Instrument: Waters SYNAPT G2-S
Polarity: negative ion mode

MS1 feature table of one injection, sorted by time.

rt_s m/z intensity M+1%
667 375.257 5.2e2 -
667 749.462 5.1e2 -
667 541.265 4.1e2 -
667 423.217 4.1e2 -
668 483.298 1.6e3 41
668 493.097 4.2e2 -
669 312.255 1.5e3 -
669 144.924 5.1e2 -
669 161.936 4.8e2 -
669 441.250 4.4e2 -
669 546.328 4.2e2 -
670 321.242 1.2e3 -
670 355.284 1.2e3 -
670 440.275 1.1e3 -
670 430.292 5.1e2 -
670 527.177 4.9e2 -
672 311.258 1.2e3 -
672 327.290 1.2e3 -
672 433.154 1.0e3 -
672 465.304 7.9e2 -
672 305.210 7.2e2 -
672 696.949 4.7e2 -
672 342.870 4.6e2 -
672 312.006 4.3e2 -
672 257.846 4.0e2 -
673 474.202 1.2e3 -
673 612.042 8.6e2 -
673 136.892 8.5e2 -
673 384.191 7.7e2 -
673 361.164 6.8e2 -
673 569.368 5.5e2 -
673 192.912 5.3e2 -
673 403.161 5.0e2 -
673 309.145 4.7e2 -
673 341.269 4.5e2 -
673 622.082 4.2e2 -
673 494.059 4.0e2 -
674 434.193 1.4e3 -
674 437.325 1.1e3 -
674 693.537 1.0e3 -
674 669.032 8.7e2 -
674 97.934 8.0e2 -
674 430.199 7.7e2 -
674 353.216 7.5e2 -
674 752.502 6.3e2 -
674 459.222 6.1e2 -
674 790.293 5.1e2 -
674 139.930 4.8e2 -
675 555.980 1.4e3 -
675 789.460 1.1e3 -
675 527.323 9.7e2 -
675 290.212 6.9e2 -
675 311.295 6.8e2 -
675 553.178 5.8e2 -
675 257.211 4.9e2 -
675 343.214 4.6e2 -
675 505.353 4.2e2 -
675 433.132 4.1e2 -
676 323.188 1.0e3 -
676 515.215 8.4e2 -
676 707.086 7.7e2 -
676 342.006 6.9e2 -
676 511.286 5.8e2 -
676 706.496 5.2e2 -
676 337.235 4.8e2 -
676 132.868 4.0e2 -
677 327.232 1.9e3 -
677 335.225 1.5e3 -
677 749.038 1.1e3 -
677 423.260 5.5e2 -
677 341.141 5.4e2 -
677 297.153 5.1e2 -
677 607.092 5.0e2 -
677 472.193 4.7e2 -
677 383.237 4.4e2 -
677 301.265 4.3e2 -
677 415.055 4.1e2 -
678 435.311 1.6e3 28
678 751.500 1.1e3 -
678 435.202 7.1e2 -
678 457.242 4.7e2 -
678 329.997 4.6e2 -
679 663.077 1.7e3 -
679 353.199 1.7e3 -
679 517.312 8.3e2 -
679 411.251 7.8e2 -
679 411.310 6.4e2 -
679 519.371 6.4e2 -
679 393.230 4.7e2 -
679 613.393 4.2e2 -
680 253.253 9.9e2 -
680 446.222 9.2e2 -
680 332.269 8.1e2 -
680 392.236 7.3e2 -
680 472.196 5.4e2 -
680 273.016 4.9e2 -
680 183.007 4.9e2 -
681 571.347 1.8e3 -
681 391.284 8.6e2 -
681 470.213 5.9e2 -
681 381.112 5.5e2 -
681 313.191 5.5e2 -
681 310.176 5.5e2 -
681 397.246 5.1e2 -
681 461.195 4.3e2 -
681 399.183 4.2e2 -
683 523.329 1.3e3 46
683 556.354 1.1e3 -
683 874.701 9.9e2 -
683 586.367 7.3e2 -
683 615.319 6.8e2 -
683 125.098 5.6e2 -
683 437.255 5.2e2 -
683 463.306 4.7e2 -
684 266.151 1.8e3 -
684 657.217 1.4e3 -
684 368.247 1.0e3 -
684 711.060 8.6e2 -
684 352.254 8.6e2 -
684 511.165 7.3e2 -
684 242.986 7.2e2 -
684 684.506 6.4e2 -
684 363.218 5.8e2 -
684 753.501 4.5e2 -
684 453.268 4.3e2 -
685 379.279 1.2e3 -
685 447.217 1.2e3 -
685 705.494 9.4e2 -
685 441.252 7.3e2 -
685 407.264 7.3e2 -
685 588.224 6.9e2 -
685 627.518 4.9e2 -
686 621.012 1.7e3 -
686 405.301 9.8e2 -
686 612.213 9.7e2 -
686 339.289 6.2e2 -
686 299.028 4.5e2 -
686 357.215 4.2e2 -
687 301.217 1.5e3 -
687 267.144 9.1e2 -
687 613.028 9.0e2 -
687 589.221 9.0e2 -
687 349.239 7.8e2 -
687 469.290 7.3e2 -
687 725.073 7.2e2 -
687 459.194 6.7e2 -
687 501.132 6.3e2 -
687 359.261 5.4e2 -
687 597.400 5.3e2 -
687 211.170 5.0e2 -
687 252.054 4.8e2 -
687 694.536 4.7e2 -
687 329.251 4.0e2 -
687 282.999 4.0e2 -
688 741.051 1.4e3 -
688 491.338 6.9e2 -
688 391.207 6.2e2 -
688 547.321 6.1e2 -
688 309.991 5.7e2 -
688 275.221 5.1e2 -
688 292.228 4.2e2 -
689 369.300 1.9e3 -
689 444.202 1.7e3 -
689 353.141 1.6e3 -
689 593.158 1.2e3 -
689 535.214 1.1e3 48
689 647.527 8.8e2 -
689 942.781 7.4e2 -
689 223.018 5.5e2 -
689 487.224 5.5e2 -
689 497.291 4.0e2 -
690 509.347 1.9e3 49
690 375.274 1.4e3 35
690 417.262 1.4e3 -
690 587.221 1.2e3 -
690 541.337 1.1e3 -
690 289.986 4.4e2 -
691 471.331 1.5e3 36
691 325.274 1.2e3 -
691 235.101 1.1e3 -
691 299.222 1.0e3 -
691 425.363 9.8e2 -
691 433.316 7.7e2 -
691 391.249 6.1e2 -
691 337.236 4.1e2 -
692 483.193 1.8e3 -
692 763.073 1.8e3 -
692 251.132 1.8e3 -
692 377.163 1.5e3 -
692 295.158 1.2e3 -
692 427.163 1.0e3 -
692 376.076 6.0e2 -
692 759.613 5.4e2 -
692 371.243 5.3e2 -
692 585.487 5.2e2 -
692 308.098 4.9e2 -
692 143.924 4.8e2 -
692 277.068 4.7e2 -
692 328.001 4.1e2 -
692 459.223 4.0e2 -
